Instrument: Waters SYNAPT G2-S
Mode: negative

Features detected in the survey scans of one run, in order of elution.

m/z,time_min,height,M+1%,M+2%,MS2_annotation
361.182,4.64,9.4e3,-,-,
245.137,4.64,7.6e3,-,-,
327.141,4.64,5.2e3,-,-,
285.131,4.64,5.0e3,-,-,
385.163,4.64,4.4e3,-,-,
444.064,4.64,4.2e3,-,-,
465.098,4.64,3.0e3,-,-,
429.103,4.64,2.8e3,-,-,
227.127,4.64,2.1e3,-,-,
383.147,4.70,2.0e4,-,-,
427.152,4.70,1.7e4,-,-,
445.202,4.70,9.0e3,27,-,
217.016,4.70,8.0e3,-,-,
425.139,4.70,4.9e3,-,-,
415.153,4.70,2.8e3,-,-,
425.175,4.70,2.8e3,-,-,
203.127,4.70,2.7e3,-,-,
431.185,4.70,2.6e3,-,-,
495.216,4.70,2.0e3,46,-,
231.122,4.78,2.5e3,-,-,
411.067,4.84,1.5e4,-,-,
429.189,4.84,1.2e4,-,-,
391.086,4.84,5.7e3,-,-,
363.161,4.84,3.9e3,-,-,
267.121,4.84,3.3e3,-,-,
345.151,4.90,1.8e6,14,-,
413.137,4.90,9.5e4,16,3,
481.123,4.90,8.7e3,20,-,
444.065,4.90,5.7e3,-,-,
429.107,4.90,5.1e3,-,-,
521.178,4.90,3.7e3,-,-,
403.108,4.90,3.5e3,-,-,
549.108,4.90,3.3e3,-,-,
490.070,4.90,2.8e3,-,-,
494.046,4.90,2.4e3,-,-,
338.066,4.98,1.4e4,-,-,
381.132,4.98,1.2e4,-,-,
429.206,4.98,5.1e3,-,-,
398.122,5.04,1.4e4,21,-,
387.197,5.04,5.6e3,-,-,
425.175,5.12,3.5e4,22,-,
387.160,5.12,8.3e3,22,-,
493.161,5.12,6.5e3,-,-,
514.229,5.12,2.7e3,-,-,
477.205,5.12,2.4e3,-,-,
219.062,5.12,2.0e3,-,-,
243.122,5.17,2.9e4,12,-,C12H19O5-
265.103,5.17,1.4e4,-,-,C12H18NaO5-
199.133,5.17,1.3e4,-,-,
433.201,5.17,6.8e3,23,-,
185.117,5.17,6.3e3,-,-,
389.140,5.17,2.6e3,-,-,
333.089,5.17,2.2e3,-,-,
263.127,5.17,1.9e3,-,-,
455.148,5.25,7.0e3,25,-,
479.221,5.25,5.7e3,-,-,
361.145,5.25,4.6e3,-,-,
413.211,5.25,2.4e3,-,-,
477.095,5.31,5.2e4,22,-,
499.076,5.31,1.5e4,26,5,
342.097,5.31,1.2e4,-,-,
567.061,5.31,2.6e3,-,-,
393.074,5.31,1.9e3,-,-,
407.185,5.37,5.5e3,-,-,
447.216,5.37,4.1e3,-,-,
285.040,5.37,3.9e3,-,-,
174.955,5.45,4.0e3,-,-,
273.168,5.45,3.3e3,20,-,
274.109,5.45,2.1e3,-,-,
427.151,5.45,1.9e3,-,-,
199.096,5.50,9.6e3,10,-,
405.171,5.50,8.8e3,-,-,
383.166,5.50,5.7e3,-,-,
112.985,5.50,2.7e3,-,-,
445.183,5.58,6.7e3,-,-,
409.181,5.58,6.2e3,25,-,
385.163,5.58,2.9e3,-,-,
439.154,5.64,3.4e5,18,-,
461.136,5.64,6.9e4,-,-,
529.121,5.64,8.1e3,-,-,
541.255,5.64,5.4e3,-,-,
377.176,5.72,8.2e3,-,-,
221.078,5.72,7.2e3,-,-,
155.107,5.72,4.4e3,-,-,
399.157,5.72,2.2e3,-,-,
213.021,5.78,5.3e3,-,-,
385.145,5.78,5.1e3,20,-,
401.139,5.78,3.6e3,-,-,
383.128,5.78,2.6e3,-,-,
347.166,5.84,1.8e5,14,-,
415.151,5.84,1.8e4,-,-,
383.164,5.84,7.6e3,-,-,
455.146,5.84,3.0e3,-,-,
483.137,5.84,2.3e3,-,-,
273.131,5.84,2.2e3,-,-,
283.115,5.92,1.1e5,-,-,
443.167,5.92,6.4e4,-,-,
243.121,5.92,8.6e3,16,-,
265.103,5.92,3.2e3,-,-,
199.133,5.92,2.8e3,-,-,
391.154,5.92,2.0e3,-,-,
253.104,5.92,2.0e3,-,-,
199.096,5.98,2.2e4,-,-,
385.181,5.98,1.5e4,24,-,
477.225,5.98,1.1e4,27,-,
449.194,5.98,8.5e3,-,-,
450.169,5.98,6.6e3,-,-,
409.142,5.98,3.9e3,-,-,
349.145,5.98,3.4e3,-,-,
259.152,5.98,3.0e3,-,-,
479.182,5.98,2.9e3,-,-,
471.177,5.98,2.1e3,-,-,
541.254,6.06,4.5e5,25,6,
445.199,6.06,7.2e4,20,-,
609.240,6.06,3.0e4,28,-,
361.145,6.06,8.6e3,24,-,
183.101,6.06,8.5e3,-,-,
427.154,6.06,6.9e3,-,-,
513.185,6.06,6.4e3,-,-,
443.184,6.06,6.4e3,22,-,
281.099,6.06,5.4e3,-,-,
297.130,6.06,5.1e3,-,-,
677.224,6.06,4.4e3,-,-,
269.173,6.06,2.9e3,-,-,
425.137,6.06,2.6e3,-,-,
363.197,6.06,2.4e3,-,-,
237.111,6.06,2.2e3,-,-,
346.164,6.06,1.9e3,-,-,
452.184,6.12,2.0e5,-,-,
439.153,6.12,7.8e4,20,-,
383.147,6.12,6.0e4,17,-,
453.169,6.12,4.9e4,-,-,
345.150,6.12,4.9e4,18,-,
201.112,6.12,3.6e4,-,-,
431.221,6.12,3.2e4,20,-,
317.120,6.12,7.9e3,-,-,
407.186,6.12,7.3e3,24,-,
548.297,6.12,5.0e3,26,-,
448.153,6.12,4.3e3,-,-,
475.209,6.12,4.1e3,35,99,
413.136,6.12,4.1e3,25,-,
403.154,6.12,3.4e3,32,-,
499.207,6.12,2.6e3,-,-,
285.131,6.12,1.9e3,-,-,
167.107,6.20,3.7e4,-,-,
385.163,6.20,3.2e4,-,-,
431.185,6.20,3.1e4,21,-,
537.223,6.20,1.4e4,29,-,
223.094,6.20,9.1e3,-,-,
377.176,6.20,7.0e3,21,-,
363.161,6.20,6.6e3,-,-,
389.212,6.20,6.2e3,-,-,
387.196,6.20,5.8e3,-,-,
179.107,6.20,5.4e3,-,-,
355.099,6.20,5.4e3,-,-,
455.147,6.20,4.0e3,-,-,
185.117,6.20,3.1e3,-,-,
462.169,6.26,9.1e4,-,-,
246.072,6.26,1.3e4,22,-,
505.256,6.26,1.2e4,-,-,
447.216,6.26,7.2e3,22,-,
390.179,6.26,7.2e3,-,-,
267.121,6.26,6.2e3,-,-,
411.159,6.26,4.7e3,24,-,
273.168,6.26,3.8e3,-,-,
253.142,6.26,3.8e3,-,-,
213.148,6.26,3.1e3,-,-,
293.147,6.26,2.5e3,-,-,
459.178,6.26,2.0e3,-,-,
433.201,6.31,3.1e5,19,-,
525.261,6.31,1.3e5,25,-,
213.112,6.31,6.3e4,-,-,
455.182,6.31,3.8e4,-,-,
235.093,6.31,1.3e4,-,-,
425.175,6.31,9.6e3,26,-,
155.107,6.31,3.0e3,-,-,
405.171,6.31,2.5e3,-,-,
287.146,6.31,1.9e3,-,-,
539.240,6.40,4.2e5,24,-,
352.082,6.40,3.9e5,14,-,
272.127,6.40,8.8e4,-,-,
523.246,6.40,1.8e4,-,-,
415.228,6.40,7.0e3,-,-,
295.163,6.40,2.9e3,-,-,
503.241,6.40,2.2e3,-,-,
276.125,6.40,2.2e3,-,-,
481.236,6.45,9.5e5,23,6,
341.120,6.45,1.3e5,14,-,
464.295,6.45,3.2e4,-,-,
549.222,6.45,3.1e4,-,-,
165.091,6.45,3.1e4,-,-,
409.106,6.45,2.1e4,-,-,
453.170,6.45,1.8e4,-,-,
366.097,6.45,1.3e4,-,-,
403.191,6.45,4.5e3,32,-,
359.166,6.45,3.5e3,-,-,
257.137,6.45,2.8e3,-,-,
311.146,6.45,2.6e3,-,-,
377.213,6.45,2.4e3,-,-,
401.175,6.45,2.1e3,-,-,
